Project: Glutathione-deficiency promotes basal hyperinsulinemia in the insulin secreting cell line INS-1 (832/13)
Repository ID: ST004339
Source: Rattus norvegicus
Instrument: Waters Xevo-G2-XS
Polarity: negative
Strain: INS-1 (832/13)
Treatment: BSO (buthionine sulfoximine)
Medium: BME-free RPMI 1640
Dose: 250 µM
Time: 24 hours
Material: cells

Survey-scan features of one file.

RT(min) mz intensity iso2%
7.72 625.222 1.4e4 -
7.72 483.126 8.4e3 20
7.72 1023.985 6.6e3 -
7.73 294.082 3.2e4 -
7.73 571.108 1.5e4 -
7.73 154.946 5.7e3 -
7.73 417.169 5.7e3 -
7.73 581.087 5.2e3 -
7.73 715.005 2.6e4 -
7.73 714.670 2.1e4 -
7.73 738.249 1.2e4 14
7.73 611.204 1.0e4 -
7.74 427.075 2.4e4 -
7.74 494.161 7.0e3 -
7.74 699.237 6.5e3 -
7.74 425.287 6.3e3 -
7.75 607.077 9.8e3 -
7.75 306.999 1.1e4 -
7.75 415.989 8.6e3 -
7.75 403.198 7.7e3 -
7.76 1123.036 5.2e4 -
7.76 218.945 2.4e4 -
7.76 481.201 2.3e4 -
7.76 383.928 2.1e4 -
7.76 339.991 2.1e4 -
7.76 382.943 2.0e4 -
7.76 292.947 9.4e3 -
7.76 148.963 8.9e3 -
7.76 232.975 5.3e3 -
7.76 565.954 2.6e4 8
7.76 328.924 1.5e4 -
7.76 748.353 1.3e4 -
7.76 454.976 1.2e4 -
7.76 341.917 1.2e4 -
7.76 559.906 9.8e3 -
7.76 336.928 7.8e3 -
7.76 1056.940 6.9e3 25
7.76 399.922 5.7e3 -
7.76 355.933 5.2e3 -
7.77 547.944 4.6e4 -
